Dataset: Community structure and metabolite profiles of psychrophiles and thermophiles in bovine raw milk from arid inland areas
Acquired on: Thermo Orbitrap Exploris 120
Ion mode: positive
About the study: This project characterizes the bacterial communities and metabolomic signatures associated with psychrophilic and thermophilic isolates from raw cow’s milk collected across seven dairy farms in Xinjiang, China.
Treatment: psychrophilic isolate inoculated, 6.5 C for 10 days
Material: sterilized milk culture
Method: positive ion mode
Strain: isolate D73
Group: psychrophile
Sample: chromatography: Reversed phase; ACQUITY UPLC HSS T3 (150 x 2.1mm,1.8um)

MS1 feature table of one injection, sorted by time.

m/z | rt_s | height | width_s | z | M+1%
889.671 | 439 | 3.1e5 | 2 | - | -
977.539 | 439 | 2.9e5 | 1 | - | -
680.442 | 439 | 2.5e5 | 4 | - | -
849.000 | 440 | 4.5e5 | 5 | - | -
109.522 | 440 | 3.3e5 | 1 | - | -
874.582 | 440 | 2.6e5 | 9 | - | -
909.611 | 440 | 2.3e5 | 3 | - | -
651.145 | 440 | 1.5e5 | 3 | - | -
628.500 | 440 | 2.5e5 | 7 | - | -
610.153 | 440 | 2.2e5 | 3 | - | -
860.610 | 440 | 2.1e5 | 1 | - | -
854.390 | 440 | 2.1e5 | 2 | - | -
817.384 | 440 | 1.9e5 | 3 | - | -
496.422 | 440 | 3.6e5 | 4 | - | -
656.228 | 440 | 2.8e5 | 3 | - | -
692.158 | 440 | 2.7e5 | 4 | - | -
226.181 | 440 | 2.4e5 | 9 | - | -
971.462 | 440 | 2.4e5 | 2 | - | -
519.139 | 440 | 1.9e5 | 3 | - | -
391.286 | 440 | 1.7e5 | 3 | - | -
509.586 | 440 | 1.7e5 | 3 | - | -
783.748 | 441 | 4.1e5 | 5 | - | -
407.337 | 441 | 3.0e5 | 3 | - | -
452.395 | 441 | 2.8e5 | 11 | - | -
615.460 | 441 | 2.4e5 | 7 | - | -
452.483 | 441 | 2.1e5 | 4 | - | -
907.536 | 441 | 2.1e5 | 5 | - | -
780.973 | 441 | 3.6e5 | 3 | - | -
408.369 | 441 | 3.5e5 | 3 | - | -
364.343 | 441 | 3.2e5 | 2 | - | -
741.196 | 441 | 2.8e5 | 7 | - | -
111.522 | 441 | 2.7e5 | 7 | - | -
275.259 | 441 | 2.6e5 | 2 | - | -
297.241 | 441 | 2.2e5 | 2 | - | -
859.820 | 441 | 4.4e5 | 4 | - | -
855.216 | 441 | 3.8e5 | 1 | - | -
638.217 | 441 | 2.8e5 | 5 | - | -
145.986 | 441 | 2.4e5 | 8 | - | -
440.447 | 441 | 2.3e5 | 6 | - | -
101.746 | 441 | 3.2e5 | 3 | - | -
541.415 | 441 | 3.0e5 | 7 | - | -
274.275 | 441 | 2.7e5 | 3 | - | -
686.478 | 441 | 2.2e5 | 3 | - | -
859.419 | 442 | 4.7e5 | 2 | - | -
690.196 | 442 | 2.6e5 | 7 | - | -
700.647 | 442 | 2.5e5 | 2 | - | -
436.283 | 442 | 2.1e5 | 2 | - | -
847.574 | 442 | 4.3e5 | 29 | - | -
902.551 | 442 | 2.2e5 | 3 | - | -
368.426 | 442 | 2.0e5 | 5 | - | -
301.294 | 442 | 2.0e5 | 2 | - | -
230.140 | 442 | 1.9e5 | 10 | - | -
546.344 | 442 | 1.4e5 | 2 | - | -
840.210 | 442 | 3.7e5 | 1 | - | -
601.520 | 442 | 2.9e5 | 6 | - | -
109.522 | 442 | 2.6e5 | 5 | - | -
760.583 | 442 | 2.6e5 | 3 | - | -
885.738 | 442 | 2.5e5 | 1 | - | -
879.747 | 443 | 3.2e5 | 8 | - | -
856.212 | 443 | 2.9e5 | 3 | - | -
430.380 | 443 | 2.3e5 | 6 | - | -
781.561 | 443 | 3.6e5 | 2 | - | -
977.538 | 443 | 2.4e5 | 2 | - | -
523.601 | 443 | 2.3e5 | 11 | - | -
267.211 | 443 | 3.2e5 | 3 | - | -
130.533 | 443 | 1.6e5 | 3 | - | -
570.510 | 444 | 4.5e5 | 7 | - | -
353.325 | 444 | 3.9e5 | 5 | - | -
799.559 | 444 | 2.7e5 | 4 | - | -
546.370 | 444 | 2.6e5 | 7 | - | -
394.353 | 444 | 2.2e5 | 4 | - | -
158.154 | 444 | 2.0e5 | 6 | - | -
848.609 | 444 | 4.7e5 | 2 | - | -
427.246 | 444 | 3.2e5 | 2 | - | -
346.750 | 444 | 2.6e5 | 2 | - | -
778.358 | 444 | 2.7e5 | 3 | - | -
274.275 | 444 | 2.0e5 | 3 | - | -
595.158 | 444 | 1.4e5 | 2 | - | -
971.459 | 445 | 4.5e5 | 4 | - | -
502.344 | 445 | 4.2e5 | 5 | - | -
679.418 | 445 | 3.2e5 | 2 | - | -
633.419 | 445 | 3.1e5 | 4 | - | -
779.551 | 445 | 3.0e5 | 2 | - | -
849.401 | 445 | 2.6e5 | 6 | - | -
396.371 | 445 | 2.1e5 | 3 | - | -
610.153 | 445 | 2.0e5 | 3 | - | -
797.333 | 445 | 1.9e5 | 3 | - | -
452.484 | 445 | 1.9e5 | 2 | - | -
792.603 | 445 | 1.7e5 | 3 | - | -
497.389 | 445 | 4.1e5 | 3 | - | -
853.998 | 445 | 3.6e5 | 3 | - | -
682.363 | 445 | 3.2e5 | 3 | - | -
368.389 | 445 | 2.1e5 | 2 | - | -
722.481 | 445 | 2.0e5 | 3 | - | -
279.232 | 445 | 1.8e5 | 3 | - | -
670.177 | 445 | 3.0e5 | 3 | - | -
456.822 | 445 | 1.8e5 | 3 | - | -
655.337 | 446 | 3.5e5 | 3 | - | -
123.965 | 446 | 3.2e5 | 11 | - | -
935.511 | 446 | 2.8e5 | 9 | - | -
401.219 | 446 | 2.3e5 | 3 | - | -
974.188 | 446 | 2.2e5 | 2 | - | -
858.625 | 446 | 4.3e5 | 7 | - | -
817.579 | 446 | 4.0e5 | 3 | - | -
657.435 | 446 | 3.6e5 | 6 | - | -
101.747 | 446 | 3.4e5 | 6 | - | -
977.539 | 446 | 2.8e5 | 2 | - | -
783.072 | 446 | 2.6e5 | 3 | - | -
828.554 | 446 | 3.3e5 | 4 | - | -
876.572 | 446 | 2.9e5 | 6 | - | -
628.500 | 446 | 2.7e5 | 2 | - | -
680.520 | 446 | 2.4e5 | 5 | - | -
864.615 | 446 | 2.4e5 | 2 | - | -
635.129 | 446 | 2.4e5 | 2 | - | -
720.466 | 446 | 1.9e5 | 3 | - | -
887.750 | 447 | 4.4e5 | 3 | - | -
783.747 | 447 | 3.3e5 | 5 | - | -
651.146 | 447 | 2.1e5 | 2 | - | -
683.639 | 447 | 2.0e5 | 2 | - | -
222.018 | 447 | 1.6e5 | 3 | - | -
848.610 | 447 | 3.9e5 | 3 | - | -
480.515 | 447 | 2.0e5 | 4 | - | -
778.563 | 447 | 4.1e5 | 1 | - | -
519.139 | 447 | 2.0e5 | 3 | - | -
849.400 | 448 | 3.8e5 | 2 | - | -
828.198 | 448 | 3.1e5 | 1 | - | -
103.075 | 448 | 2.7e5 | 2 | - | -
606.517 | 448 | 1.5e5 | 1 | - | -
670.635 | 448 | 3.6e5 | 11 | - | -
856.210 | 448 | 2.8e5 | 4 | - | -
177.149 | 448 | 2.1e5 | 2 | - | -
501.377 | 449 | 1.9e5 | 3 | - | -
545.403 | 449 | 1.9e5 | 1 | - | -
